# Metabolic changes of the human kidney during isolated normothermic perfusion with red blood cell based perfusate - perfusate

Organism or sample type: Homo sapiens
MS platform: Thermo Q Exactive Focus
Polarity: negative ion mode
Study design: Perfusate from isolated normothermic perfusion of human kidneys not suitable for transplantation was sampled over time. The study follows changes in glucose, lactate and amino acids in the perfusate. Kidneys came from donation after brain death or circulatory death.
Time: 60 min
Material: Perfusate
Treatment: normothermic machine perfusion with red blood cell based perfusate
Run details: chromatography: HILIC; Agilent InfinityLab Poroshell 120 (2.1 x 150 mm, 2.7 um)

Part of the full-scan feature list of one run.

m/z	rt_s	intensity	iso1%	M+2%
256.871	1069	6.2e4	-	-
92.034	1070	2.6e5	-	-
360.957	1072	8.6e4	-	-
175.018	1072	1.4e5	-	-
245.015	1072	1.1e5	-	-
119.069	1072	5.7e4	-	-
115.040	1074	1.4e5	-	-
175.019	1074	1.1e5	-	-
119.070	1075	4.8e4	-	-
118.999	1076	4.2e4	-	-
175.017	1077	1.3e5	-	-
119.069	1077	5.2e4	-	-
175.020	1078	1.1e5	-	-
76.970	1078	6.6e4	-	-
119.000	1078	5.0e4	-	-
119.070	1078	4.3e4	-	-
174.895	1079	1.3e5	-	-
374.865	1081	3.7e4	-	-
76.970	1081	6.3e4	-	-
174.896	1082	1.3e5	-	-
118.999	1084	4.3e4	-	-
175.019	1085	1.3e5	-	-
119.069	1085	5.5e4	-	-
175.017	1086	1.1e5	-	-
162.982	1087	8.5e4	-	-
78.958	1087	1.5e5	-	-
174.893	1088	1.1e5	-	-
118.999	1088	4.8e4	-	-
95.980	1088	1.6e5	-	-
174.896	1089	1.2e5	-	-
76.970	1089	6.2e4	-	-
76.970	1090	7.0e4	-	-
175.016	1091	7.1e4	-	-
76.970	1093	6.8e4	-	-
78.958	1093	1.2e5	-	-
276.879	1093	9.5e4	-	-
151.061	1093	4.8e4	-	-
174.895	1095	1.2e5	-	-
119.000	1095	5.2e4	-	-
175.016	1095	4.8e4	-	-
228.003	1096	1.0e5	-	-
157.087	1097	1.1e5	-	-
78.958	1098	1.1e5	-	-
175.017	1098	1.2e5	-	-
78.958	1099	1.2e5	-	-
174.895	1100	1.1e5	-	-
119.001	1100	5.6e4	-	-
202.035	1101	4.2e4	-	-
175.020	1101	9.1e4	-	-
119.070	1101	4.5e4	-	-
92.034	1102	2.6e5	-	-
163.024	1102	3.6e4	-	-
140.986	1103	1.1e5	-	-
174.893	1103	9.5e4	-	-
85.029	1103	5.4e4	-	-
105.019	1103	1.4e5	-	-
119.069	1103	5.7e4	-	-
78.959	1105	7.8e4	-	-
175.019	1106	1.1e5	-	-
434.832	1108	3.8e4	-	-
119.070	1108	5.0e4	-	-
342.947	1109	4.5e4	-	-
76.970	1110	7.1e4	-	-
324.937	1110	6.9e4	-	-
420.924	1111	3.7e4	-	-
167.987	1112	4.8e4	-	-
174.899	1112	4.2e4	-	-
103.003	1113	3.9e4	-	-
76.970	1113	7.2e4	-	-
125.900	1114	3.5e4	-	-
175.017	1116	8.5e4	-	-
171.102	1116	1.5e5	-	-
412.826	1117	3.9e4	-	-
334.848	1117	2.1e5	-	-
167.983	1117	2.1e5	-	-
196.895	1117	9.4e4	-	-
349.098	1117	8.2e4	-	-
76.970	1118	7.1e4	-	-
174.893	1119	7.1e4	-	-
390.877	1119	6.5e4	-	-
76.970	1120	7.6e4	-	-
156.998	1122	3.0e5	-	-
168.980	1122	1.6e5	-	-
76.970	1122	8.6e4	-	-
430.836	1122	6.9e4	-	-
335.848	1122	3.8e4	-	-
368.943	1123	8.5e4	-	-
138.019	1124	7.0e4	-	-
288.082	1124	6.2e4	-	-
175.019	1124	7.3e4	-	-
372.867	1124	4.5e4	-	-
125.900	1125	3.7e4	-	-
352.858	1126	3.3e5	-	-
348.103	1126	1.4e5	-	-
76.970	1126	9.3e4	-	-
118.999	1127	5.3e4	-	-
119.070	1127	4.5e4	-	-
175.017	1127	6.1e4	-	-
174.899	1127	4.2e4	-	-
306.926	1127	3.7e4	-	-
314.897	1127	3.5e4	-	-
332.083	1128	1.7e5	-	-
235.922	1128	1.2e5	-	-
408.888	1128	9.6e4	-	-
76.970	1128	8.8e4	-	-
298.894	1128	4.2e4	-	-
125.900	1128	3.6e4	-	-
140.986	1129	1.0e5	-	-
294.890	1129	1.3e5	-	-
119.001	1129	4.5e4	-	-
114.936	1130	4.0e4	-	-
253.933	1131	9.9e4	-	-
236.920	1131	8.2e4	-	-
353.858	1131	5.6e4	-	-
428.910	1131	4.7e4	-	-
350.860	1131	3.8e4	-	-
288.949	1131	3.5e4	-	-
158.952	1132	4.0e4	-	-
76.970	1132	8.5e4	-	-
467.047	1133	4.4e4	-	-
294.993	1133	9.3e4	-	-
156.012	1133	6.1e4	-	-
424.077	1133	4.3e4	-	-
173.071	1134	5.9e4	-	-
344.997	1134	5.0e4	-	-
356.907	1134	4.4e4	-	-
158.952	1134	4.9e4	-	-
254.938	1134	4.5e4	-	-
125.900	1134	3.8e4	-	-
388.893	1137	4.6e4	30	-
76.970	1137	9.2e4	-	-
331.910	1137	8.1e4	-	-
254.930	1137	7.6e4	-	-
313.900	1137	4.5e4	-	-
175.020	1138	4.2e4	-	-
125.900	1138	4.2e4	-	-
119.070	1138	4.1e4	-	-
174.894	1139	5.4e4	-	-
119.000	1139	5.0e4	-	-
78.959	1139	4.9e4	-	-
110.975	1139	3.4e4	-	-
175.017	1140	4.9e4	-	-
78.958	1140	6.9e4	-	-
96.960	1141	9.0e4	-	-
139.007	1143	3.8e4	-	-
119.069	1143	4.8e4	-	-
125.900	1144	3.9e4	-	-
76.970	1145	9.3e4	-	-
119.070	1145	4.2e4	-	-
197.903	1145	3.8e4	-	-
76.970	1146	8.6e4	-	-
175.018	1147	4.2e4	-	-
119.069	1148	5.2e4	-	-
76.970	1148	8.9e4	-	-
285.919	1149	6.3e4	-	-
125.900	1149	4.1e4	-	-
213.963	1150	4.9e4	-	-
216.853	1151	8.3e4	-	-
112.955	1151	4.6e4	-	-
76.970	1151	9.6e4	-	-
265.147	1151	7.8e4	-	-
190.035	1151	4.2e4	-	-
289.075	1152	2.4e5	-	-
168.050	1152	1.5e5	-	-
158.952	1152	9.0e4	-	-
292.086	1153	1.2e5	-	-
357.103	1153	4.5e4	-	-
284.919	1154	3.2e5	-	-
125.900	1154	4.9e4	-	-
76.970	1154	1.0e5	-	-
119.070	1154	5.0e4	-	-
270.888	1155	3.7e4	-	-
76.970	1156	1.1e5	-	-
184.994	1157	1.1e5	-	-
78.958	1158	3.7e4	-	-
76.970	1159	1.1e5	-	-
119.001	1159	4.7e4	-	-
273.883	1160	1.5e5	-	-
125.900	1160	4.0e4	-	-
236.929	1160	8.4e4	-	-
167.057	1162	1.8e5	-	-
147.946	1162	5.3e4	-	-
270.062	1163	4.7e4	-	-
78.959	1163	3.7e4	-	-
76.970	1163	1.1e5	-	-
136.991	1163	7.3e4	-	-
125.900	1163	4.1e4	-	-
174.899	1165	4.9e4	-	-
436.059	1166	1.1e5	-	-
76.970	1166	1.1e5	-	-
290.077	1168	3.8e4	-	-
125.900	1169	4.4e4	-	-
289.104	1171	3.0e5	-	-
272.063	1171	1.2e5	-	-
615.174	1175	7.6e4	-	-
244.961	1175	7.5e4	-	-
119.069	1175	4.7e4	-	-
290.107	1175	3.9e4	-	-
232.979	1175	1.5e5	-	-
76.970	1176	1.1e5	-	-
